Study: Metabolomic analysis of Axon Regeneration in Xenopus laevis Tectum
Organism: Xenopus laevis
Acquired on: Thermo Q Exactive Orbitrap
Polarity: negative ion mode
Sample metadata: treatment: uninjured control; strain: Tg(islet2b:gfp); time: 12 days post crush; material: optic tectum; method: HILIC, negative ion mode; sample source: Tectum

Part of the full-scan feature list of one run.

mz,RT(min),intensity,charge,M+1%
217.8656,5.47,8.7e4,-,-
157.8704,5.47,8.3e4,-,-
184.8862,5.47,8.3e4,-,-
258.9164,5.47,8.0e4,-,-
305.9639,5.47,7.7e4,-,-
104.9529,5.47,7.1e4,-,-
238.8585,5.47,7.1e4,-,-
250.1120,5.47,7.1e4,-,-
381.1607,5.47,7.0e4,-,-
116.9276,5.47,7.0e4,-,-
214.8800,5.47,7.0e4,-,-
229.8843,5.47,6.8e4,-,-
248.8875,5.47,6.6e4,-,-
174.8645,5.47,6.4e4,-,-
85.9985,5.47,6.3e4,-,-
159.8446,5.47,6.3e4,-,-
169.8734,5.47,6.1e4,-,-
109.9986,5.47,6.0e4,-,-
222.0804,5.47,6.0e4,-,-
267.8485,5.47,6.0e4,-,-
188.9329,5.47,5.9e4,-,-
297.8696,5.47,5.8e4,-,-
94.9240,5.47,5.8e4,-,-
236.0961,5.47,5.7e4,-,-
165.0006,5.47,5.4e4,-,-
159.8595,5.47,5.3e4,-,-
231.8815,5.47,5.3e4,-,-
336.0784,5.47,5.3e4,1,13
240.8557,5.47,5.2e4,-,-
161.8752,5.47,5.0e4,-,-
181.8388,5.47,4.8e4,-,-
94.0036,5.47,4.7e4,-,-
148.0067,5.47,4.7e4,-,-
194.9151,5.47,4.5e4,-,-
232.1093,5.47,4.2e4,-,-
256.8222,5.47,4.1e4,-,-
105.9594,5.47,4.0e4,-,-
171.8705,5.47,3.9e4,-,-
181.8371,5.47,3.9e4,-,-
96.9590,5.47,3.9e4,-,-
183.8480,5.47,3.8e4,-,-
137.9937,5.47,3.7e4,-,-
181.8995,5.47,3.4e4,-,-
218.8172,5.47,3.4e4,-,-
263.1156,5.47,3.0e4,-,-
241.7582,5.47,2.9e4,-,-
190.8583,5.47,2.9e4,-,-
246.1251,5.47,2.9e4,-,-
185.8451,5.47,2.9e4,-,-
383.1577,5.47,2.7e4,-,-
194.9240,5.47,2.7e4,-,-
247.8906,5.47,2.7e4,-,-
249.0996,5.47,2.6e4,-,-
277.1311,5.47,2.5e4,-,-
178.8149,5.47,2.5e4,-,-
114.9889,5.47,2.4e4,-,-
237.8616,5.47,2.3e4,-,-
106.0216,5.47,2.2e4,-,-
94.9895,5.47,2.2e4,-,-
178.9038,5.47,2.2e4,-,-
236.0810,5.47,2.2e4,-,-
127.0004,5.47,2.0e4,-,-
81.9771,5.47,2.0e4,-,-
898.3383,5.47,1.8e4,-,-
213.8028,5.47,1.6e4,-,-
208.9876,5.47,1.6e4,-,-
87.7069,5.47,1.5e4,-,-
314.1129,5.47,1.5e4,-,-
150.8865,5.47,1.5e4,-,-
182.8996,5.47,1.5e4,-,-
98.9480,5.47,1.4e4,-,-
87.0076,5.47,1.3e4,-,-
260.9167,5.47,1.3e4,-,-
191.0002,5.47,1.3e4,-,-
94.0104,5.47,1.2e4,-,-
117.0196,5.47,1.0e4,-,-
224.9830,5.47,1.0e4,-,-
287.0848,5.49,7.6e4,1,7
159.8688,5.49,4.0e4,-,-
260.1409,5.49,3.4e4,-,-
164.8317,5.49,2.5e4,-,-
118.0037,5.49,2.4e4,-,-
224.0774,5.49,2.2e4,-,-
87.7104,5.49,2.0e4,-,-
328.1285,5.49,1.7e4,-,-
87.7042,5.49,1.7e4,-,-
211.0586,5.49,1.3e4,-,-
140.9119,5.49,1.0e4,-,-
244.9855,5.51,4.9e4,-,-
144.9909,5.51,2.0e4,-,-
300.0971,5.51,1.3e4,-,-
418.0813,5.51,1.1e4,-,-
344.9794,5.51,9.0e3,-,-
294.9825,5.52,8.6e3,-,-
180.8991,5.54,1.5e5,-,-
180.9726,5.54,1.4e5,-,-
173.0845,5.54,6.9e4,-,-
227.7938,5.54,4.4e4,-,-
170.8326,5.54,4.0e4,-,-
119.9460,5.54,3.4e4,-,-
